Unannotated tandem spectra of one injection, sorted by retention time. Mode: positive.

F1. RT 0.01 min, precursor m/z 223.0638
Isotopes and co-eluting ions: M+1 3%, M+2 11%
59.8977 : 16; 173.1051 : 23; 212.9950 : 20; 223.0636 : 100

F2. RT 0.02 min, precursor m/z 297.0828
53.9269 : 14; 91.0579 : 28; 256.2629 : 18; 280.2601 : 17; 281.0510 : 36; 283.0298 : 100; 290.7360 : 19

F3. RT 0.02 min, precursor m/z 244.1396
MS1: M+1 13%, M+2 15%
74.9712 : 4; 101.0088 : 8; 119.0193 : 100; 137.0297 : 69; 142.0351 : 67; 160.0455 : 35; 161.0659 : 92; 179.0528 : 5; 179.0764 : 74; 184.0819 : 6

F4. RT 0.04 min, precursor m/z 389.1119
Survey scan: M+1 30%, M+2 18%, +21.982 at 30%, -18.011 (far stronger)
50.8355 : 85; 76.4481 : 89; 96.1977 : 91; 111.7197 : 83; 368.3831 : 100

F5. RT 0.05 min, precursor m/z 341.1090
57.4664 : 15; 63.2972 : 15; 76.1144 : 16; 83.4971 : 18; 138.2729 : 17; 138.3049 : 16; 150.3873 : 18; 150.5026 : 19; 154.0088 : 21; 299.0617 : 100; 312.6516 : 22

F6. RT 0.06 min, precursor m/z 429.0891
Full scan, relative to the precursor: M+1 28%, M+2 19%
58.5084 : 70; 65.9195 : 85; 95.5380 : 100; 96.7284 : 100

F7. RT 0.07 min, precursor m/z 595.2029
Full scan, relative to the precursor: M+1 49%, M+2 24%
59.0614 : 85; 85.0031 : 79; 294.7867 : 80; 375.8210 : 89; 394.7565 : 100; 587.3015 : 86

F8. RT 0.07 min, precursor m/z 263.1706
54.9841 : 17; 72.0532 : 17; 104.9928 : 19; 119.0193 : 84; 137.0295 : 55; 161.0658 : 100; 179.0769 : 77

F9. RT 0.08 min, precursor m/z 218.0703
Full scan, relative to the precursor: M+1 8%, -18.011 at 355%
72.0577 : 60; 82.0091 : 50; 116.9870 : 100; 134.9960 : 75

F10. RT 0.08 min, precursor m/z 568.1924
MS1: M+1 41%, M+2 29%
61.9603 : 76; 137.9005 : 83; 139.1650 : 82; 182.0593 : 80; 471.3993 : 100

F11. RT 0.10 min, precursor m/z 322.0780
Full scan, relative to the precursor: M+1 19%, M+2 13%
98.8748 : 41; 123.0808 : 59; 155.0572 : 44; 161.8237 : 45; 161.9707 : 50; 216.7475 : 41; 299.0615 : 100

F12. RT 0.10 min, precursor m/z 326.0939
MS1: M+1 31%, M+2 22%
78.1023 : 25; 179.0727 : 26; 261.0313 : 100; 275.9578 : 32

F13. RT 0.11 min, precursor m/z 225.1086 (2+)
54.6874 : 3; 101.0092 : 6; 119.0193 : 79; 137.0296 : 52; 142.0351 : 100; 149.1497 : 4; 151.0844 : 3; 155.2587 : 4; 160.0456 : 54; 161.0657 : 44; 179.0765 : 34; 227.0408 : 14

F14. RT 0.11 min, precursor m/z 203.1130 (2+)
53.0753 : 4; 54.6129 : 3; 62.3191 : 3; 81.6419 : 3; 101.0087 : 7; 119.0192 : 100; 137.0297 : 81; 161.0412 : 6; 161.0661 : 21; 179.0765 : 27

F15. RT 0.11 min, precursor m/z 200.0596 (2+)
50.4291 : 5; 59.1926 : 4; 73.1584 : 4; 98.9759 : 64; 114.9828 : 5; 116.1692 : 5; 116.9863 : 74; 122.3998 : 5; 132.3992 : 6; 132.9936 : 6; 134.9966 : 100; 135.0508 : 5; 153.0070 : 30; 153.9670 : 15; 176.9832 : 36; 194.9936 : 5

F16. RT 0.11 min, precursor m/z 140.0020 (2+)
52.4903 : 4; 56.9657 : 16; 57.0246 : 4; 58.8968 : 4; 70.0658 : 5; 98.0966 : 4; 98.9760 : 55; 116.9862 : 76; 132.6909 : 4; 134.9966 : 100; 135.0506 : 9; 147.8847 : 5; 153.0074 : 18

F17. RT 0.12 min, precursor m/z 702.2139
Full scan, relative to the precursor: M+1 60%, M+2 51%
51.4989 : 64; 57.3004 : 60; 62.2518 : 70; 65.5882 : 69; 70.2458 : 71; 70.3233 : 78; 71.4692 : 67; 99.1411 : 72; 154.3538 : 83; 163.9029 : 91; 177.3674 : 89; 267.4442 : 92; 359.0277 : 100

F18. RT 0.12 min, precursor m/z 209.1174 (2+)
61.4418 : 6; 63.5281 : 7; 85.7989 : 6; 107.6388 : 7; 135.0807 : 52; 139.9074 : 7; 149.0234 : 13; 149.0442 : 7; 167.0555 : 100; 169.0346 : 8; 171.7855 : 7

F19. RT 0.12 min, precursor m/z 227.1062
121.0167 : 76; 139.0272 : 65; 144.0324 : 100; 162.0434 : 58; 163.0632 : 55; 167.0547 : 25; 181.0739 : 45

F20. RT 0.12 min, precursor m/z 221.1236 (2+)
69.5472 : 57; 71.2228 : 44; 75.8438 : 50; 85.9301 : 53; 112.8595 : 52; 119.0193 : 100; 119.8557 : 59; 119.9643 : 53; 151.3747 : 59; 162.5750 : 56; 200.9327 : 53; 211.6903 : 56

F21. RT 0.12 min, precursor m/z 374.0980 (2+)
60.8800 : 28; 69.2062 : 30; 78.3986 : 30; 79.9106 : 21; 83.6814 : 30; 91.0579 : 100; 91.2501 : 26; 92.3595 : 25; 94.3598 : 30; 104.6958 : 27; 116.6175 : 31; 140.1891 : 32; 163.3417 : 34; 291.8765 : 30; 353.9492 : 32

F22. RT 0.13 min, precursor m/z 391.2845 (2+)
63.5509 : 28; 149.0233 : 100; 157.5140 : 43; 264.0085 : 43; 307.2598 : 34; 414.2820 : 37

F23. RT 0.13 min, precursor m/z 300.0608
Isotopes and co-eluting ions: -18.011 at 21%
65.6361 : 40; 80.4614 : 39; 90.8042 : 45; 129.3313 : 50; 140.9441 : 46; 164.2141 : 51; 300.0614 : 100

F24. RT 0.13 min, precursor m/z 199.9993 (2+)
51.5600 : 4; 58.7690 : 4; 77.9174 : 5; 98.9758 : 61; 114.9833 : 12; 116.9862 : 98; 132.9936 : 8; 134.9966 : 100; 135.0493 : 5; 138.1030 : 5; 153.0070 : 32; 153.9668 : 11; 158.0124 : 8; 168.0197 : 5; 176.9830 : 39; 184.5846 : 5; 202.5597 : 5; 203.1529 : 5

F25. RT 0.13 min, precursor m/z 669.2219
55.6140 : 84; 57.4413 : 76; 73.8019 : 79; 80.9628 : 81; 141.2912 : 78; 158.9857 : 93; 177.7264 : 95; 246.3139 : 100; 474.9978 : 97

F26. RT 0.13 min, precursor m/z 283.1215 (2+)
52.0320 : 15; 58.1534 : 16; 69.5949 : 18; 71.2833 : 14; 72.3399 : 15; 75.9275 : 17; 76.8137 : 17; 79.1082 : 16; 81.9042 : 15; 113.7358 : 19; 130.7654 : 19; 192.9718 : 21; 223.0631 : 56; 225.0442 : 100; 225.0625 : 20; 301.0598 : 32

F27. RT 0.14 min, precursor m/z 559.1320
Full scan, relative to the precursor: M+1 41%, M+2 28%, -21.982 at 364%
98.1292 : 74; 102.9486 : 88; 129.9719 : 83; 248.1459 : 100; 266.8791 : 88

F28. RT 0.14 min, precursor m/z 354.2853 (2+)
98.1368 : 38; 103.0760 : 100; 121.0180 : 39; 163.5793 : 47; 186.6244 : 43; 253.7220 : 42; 301.0828 : 43; 357.8794 : 51

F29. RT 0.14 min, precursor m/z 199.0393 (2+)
54.6961 : 20; 56.3363 : 24; 98.9759 : 48; 113.5829 : 27; 116.9725 : 58; 116.9863 : 55; 134.9972 : 44; 145.5084 : 26; 153.0073 : 40; 154.0312 : 33; 175.9854 : 100; 176.0236 : 26

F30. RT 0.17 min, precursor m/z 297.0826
80.9485 : 61; 82.9456 : 19; 84.0553 : 13; 91.0584 : 19; 132.9872 : 15; 162.9976 : 44; 181.0084 : 67; 281.0519 : 28; 283.0300 : 100

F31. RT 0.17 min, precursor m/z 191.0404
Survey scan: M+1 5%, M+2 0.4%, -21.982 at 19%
62.9827 : 3; 149.0236 : 1; 167.0553 : 1; 173.0297 : 14; 191.0402 : 100

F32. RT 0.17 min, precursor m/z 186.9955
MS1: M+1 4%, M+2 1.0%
104.9927 : 100

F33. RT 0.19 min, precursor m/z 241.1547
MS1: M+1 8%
62.9826 : 20; 62.9856 : 4; 80.9484 : 5; 82.9454 : 5; 98.9194 : 9; 146.8834 : 2; 223.0630 : 4; 225.0429 : 8; 241.1546 : 100

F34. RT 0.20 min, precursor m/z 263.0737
62.9826 : 78; 74.9066 : 3; 80.9486 : 19; 82.9456 : 37; 98.9195 : 100; 104.9927 : 16; 120.9662 : 6; 144.9868 : 5; 203.0527 : 45; 236.7919 : 4; 248.7277 : 4; 263.0736 : 71

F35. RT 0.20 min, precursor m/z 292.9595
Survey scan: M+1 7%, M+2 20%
128.9536 : 100

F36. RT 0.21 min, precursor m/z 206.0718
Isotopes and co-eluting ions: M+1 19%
62.9825 : 12; 82.9456 : 100; 104.9927 : 25; 105.8489 : 10; 128.1409 : 10; 142.0348 : 11; 206.0716 : 88

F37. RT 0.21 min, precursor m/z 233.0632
58.0727 : 22; 62.9826 : 38; 74.9909 : 20; 80.9487 : 33; 82.9456 : 52; 156.9851 : 35; 174.9957 : 100; 192.0422 : 31; 233.0627 : 79

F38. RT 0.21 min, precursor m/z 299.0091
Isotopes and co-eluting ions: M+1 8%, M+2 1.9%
62.9826 : 7; 104.9928 : 4; 135.0029 : 100

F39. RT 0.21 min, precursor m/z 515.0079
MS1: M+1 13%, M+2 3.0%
80.9486 : 10; 82.9456 : 4; 104.9928 : 96; 128.9536 : 35; 186.9954 : 100; 198.8627 : 4; 220.9092 : 4; 268.9984 : 43

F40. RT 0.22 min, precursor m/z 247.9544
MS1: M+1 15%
59.0825 : 4; 82.9456 : 100; 104.9928 : 42; 105.9959 : 28; 106.8876 : 5; 117.8636 : 5

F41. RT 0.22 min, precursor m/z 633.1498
65.0003 : 8; 80.9484 : 45; 82.9456 : 26; 96.9224 : 11; 104.9927 : 89; 125.0846 : 10; 128.9535 : 100; 186.9950 : 78; 244.9546 : 73; 246.9511 : 53; 268.9982 : 44; 292.9600 : 17; 346.8108 : 11; 354.3454 : 10; 354.3914 : 9; 408.8561 : 10; 633.1440 : 25

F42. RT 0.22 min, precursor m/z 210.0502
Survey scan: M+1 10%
111.1053 : 11; 168.1852 : 13; 189.8241 : 14; 210.0507 : 100

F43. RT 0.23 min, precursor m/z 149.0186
62.9826 : 100; 121.0281 : 5; 135.8292 : 3; 149.0219 : 8

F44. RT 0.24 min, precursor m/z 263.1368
62.9826 : 39; 80.9484 : 12; 82.9456 : 10; 96.9222 : 3; 98.9195 : 100; 104.9928 : 11; 120.9665 : 4; 203.0523 : 26; 263.1359 : 10

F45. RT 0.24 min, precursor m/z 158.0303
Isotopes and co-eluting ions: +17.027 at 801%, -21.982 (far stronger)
59.9165 : 75; 116.8412 : 100; 139.9627 : 97

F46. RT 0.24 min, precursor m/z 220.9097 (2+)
80.9485 : 100; 104.9928 : 8

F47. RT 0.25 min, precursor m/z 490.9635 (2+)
80.9486 : 65; 82.9455 : 6; 104.9928 : 100; 128.9537 : 37; 138.9065 : 4; 162.9508 : 6; 186.9954 : 73; 196.8654 : 4; 198.8626 : 4; 244.9539 : 39; 256.8207 : 4; 268.9983 : 23

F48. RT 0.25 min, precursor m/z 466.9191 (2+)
80.9485 : 95; 104.9927 : 100; 128.9536 : 27; 162.9510 : 12; 186.9953 : 39; 220.9095 : 4; 244.9537 : 56; 268.9973 : 8

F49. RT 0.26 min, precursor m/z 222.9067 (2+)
80.9485 : 99; 82.9456 : 100; 104.9927 : 21; 164.9204 : 4; 225.0427 : 16

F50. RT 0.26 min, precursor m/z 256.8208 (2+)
80.9485 : 100; 82.9456 : 33; 138.9065 : 5; 140.9035 : 5

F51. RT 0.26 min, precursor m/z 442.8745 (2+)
62.9826 : 4; 80.9486 : 100; 104.9927 : 55; 128.9537 : 16; 162.9510 : 12; 186.9952 : 14; 220.9095 : 18; 244.9541 : 37

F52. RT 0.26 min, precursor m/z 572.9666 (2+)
51.7833 : 4; 80.9485 : 60; 82.9456 : 10; 104.9928 : 90; 128.9537 : 38; 162.9518 : 7; 169.2412 : 4; 180.3287 : 4; 186.9954 : 100; 196.8653 : 7; 198.0124 : 4; 198.8617 : 9; 220.9092 : 6; 222.9061 : 5; 244.9539 : 56; 256.8176 : 5; 268.9986 : 51; 352.4631 : 4

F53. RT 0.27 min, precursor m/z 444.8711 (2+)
80.9485 : 100; 82.9456 : 46; 91.0580 : 10; 96.9223 : 10; 104.9927 : 92; 128.9537 : 23; 162.9512 : 9; 164.9481 : 4; 167.0556 : 4; 186.9955 : 23; 198.8625 : 4; 220.9100 : 7; 222.9067 : 16; 244.9537 : 29; 246.9509 : 18; 359.0285 : 9

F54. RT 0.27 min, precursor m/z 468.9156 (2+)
62.9823 : 3; 80.9485 : 52; 82.9456 : 40; 90.6325 : 3; 96.9223 : 7; 104.9928 : 100; 128.9535 : 28; 162.9511 : 6; 164.9483 : 5; 178.8988 : 4; 186.9954 : 39; 222.9069 : 6; 244.9541 : 27; 246.9505 : 26; 268.9989 : 6; 367.9427 : 3; 381.2600 : 3

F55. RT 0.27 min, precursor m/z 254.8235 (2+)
80.9485 : 100; 138.9065 : 8

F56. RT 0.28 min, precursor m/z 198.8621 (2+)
80.9485 : 100; 82.9456 : 49

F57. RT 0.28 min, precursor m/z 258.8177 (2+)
80.9485 : 100; 82.9456 : 98; 140.9036 : 11; 154.9690 : 7

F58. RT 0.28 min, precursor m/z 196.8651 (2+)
80.9485 : 100

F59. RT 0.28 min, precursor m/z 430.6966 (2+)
80.9485 : 100; 82.9456 : 17; 138.9066 : 13; 140.9035 : 6; 196.8650 : 18; 198.8619 : 12; 254.8230 : 6; 256.8207 : 10

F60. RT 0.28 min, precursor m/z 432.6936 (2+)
80.9485 : 87; 82.9456 : 36; 104.9927 : 100; 128.9537 : 8; 138.9064 : 9; 140.9034 : 11; 186.9953 : 57; 196.8654 : 7; 198.8621 : 18; 200.8585 : 6; 256.8206 : 10; 258.8173 : 5; 268.9979 : 4

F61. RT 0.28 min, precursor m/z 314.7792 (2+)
80.9485 : 100; 82.9455 : 23; 138.9064 : 6; 140.9035 : 3; 196.8647 : 4; 198.8615 : 4

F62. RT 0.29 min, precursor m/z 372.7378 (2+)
80.9485 : 100; 82.9456 : 23; 91.0579 : 8; 138.9064 : 19; 140.9034 : 11; 196.8651 : 16; 198.8624 : 14; 256.8210 : 3; 287.0093 : 3

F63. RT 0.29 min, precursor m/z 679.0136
80.9485 : 56; 104.9927 : 77; 128.9541 : 60; 186.9949 : 100; 217.1501 : 14; 220.9097 : 26; 222.9061 : 33; 239.2242 : 14; 244.9543 : 31; 268.9979 : 97; 292.6773 : 13; 324.6989 : 13; 360.7785 : 14; 525.3062 : 15; 591.0898 : 14

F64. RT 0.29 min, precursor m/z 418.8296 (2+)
80.9486 : 100; 104.9928 : 29; 128.9537 : 5; 138.9067 : 6; 162.9509 : 6; 186.9953 : 5; 196.8652 : 9; 220.9099 : 23; 244.9541 : 8

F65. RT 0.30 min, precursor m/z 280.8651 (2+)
80.9485 : 100; 82.9456 : 49; 104.9927 : 18; 140.9035 : 4

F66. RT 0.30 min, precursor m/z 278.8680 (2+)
80.9485 : 100; 104.9926 : 11

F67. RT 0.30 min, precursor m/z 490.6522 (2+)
80.9485 : 83; 82.9454 : 11; 104.9927 : 100; 128.9536 : 22; 138.9064 : 8; 140.9035 : 7; 162.9509 : 8; 186.9954 : 75; 196.8648 : 10; 198.8616 : 13; 244.9540 : 40; 256.8210 : 9; 268.9983 : 18

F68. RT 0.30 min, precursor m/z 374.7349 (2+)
80.9485 : 100; 82.9455 : 55; 98.8314 : 3; 128.9536 : 37; 137.6538 : 3; 138.9064 : 18; 140.9035 : 20; 142.9004 : 4; 196.8655 : 9; 198.8624 : 22; 258.8176 : 4; 347.6728 : 3; 382.3656 : 3

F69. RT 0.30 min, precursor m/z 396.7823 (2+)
80.9485 : 100; 82.9456 : 26; 104.9927 : 14; 138.9068 : 11; 140.9035 : 6; 196.8655 : 5; 198.8620 : 11; 220.9100 : 13; 222.9066 : 7; 280.9616 : 4

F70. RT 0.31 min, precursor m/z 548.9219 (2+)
77.2963 : 3; 80.9485 : 88; 82.9455 : 5; 104.9927 : 100; 128.9537 : 50; 143.3877 : 3; 162.9510 : 13; 186.9952 : 59; 191.0400 : 4; 196.8649 : 3; 198.8622 : 5; 203.0925 : 3; 220.9088 : 5; 244.9539 : 91; 256.8200 : 4; 268.9147 : 6; 268.9980 : 25

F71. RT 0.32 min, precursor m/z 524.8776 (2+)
62.9826 : 4; 80.9485 : 100; 84.5893 : 3; 104.9928 : 87; 107.6460 : 3; 128.9537 : 52; 162.9512 : 11; 168.6512 : 4; 186.9951 : 38; 220.9095 : 19; 244.9540 : 72; 244.9780 : 7; 268.9982 : 8

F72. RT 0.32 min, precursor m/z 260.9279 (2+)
62.9826 : 29; 80.9485 : 9; 82.9456 : 15; 96.9223 : 100; 120.9665 : 6

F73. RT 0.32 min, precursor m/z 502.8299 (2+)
53.1498 : 4; 66.9965 : 5; 80.9485 : 100; 82.9456 : 41; 97.9866 : 4; 104.9928 : 92; 128.9535 : 79; 149.3591 : 5; 162.9514 : 12; 186.9958 : 24; 220.9097 : 27; 222.9067 : 21; 244.9539 : 43; 246.9514 : 15

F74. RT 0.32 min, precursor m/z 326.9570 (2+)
62.9826 : 3; 80.9486 : 100; 104.9928 : 91; 128.9536 : 68; 162.9509 : 11; 163.0338 : 5; 186.9953 : 15; 244.9539 : 7

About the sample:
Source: Homo sapiens
Mass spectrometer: Thermo Scientific Q Exactive Orbitrap
This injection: clinical group: secondary progressive multiple sclerosis; time: 1 month after transplantation; material: cerebrospinal fluid; method: lipidomics positive mode; treatment: intracerebroventricular transplantation of allogeneic neural stem cells; time group: FU1
Study: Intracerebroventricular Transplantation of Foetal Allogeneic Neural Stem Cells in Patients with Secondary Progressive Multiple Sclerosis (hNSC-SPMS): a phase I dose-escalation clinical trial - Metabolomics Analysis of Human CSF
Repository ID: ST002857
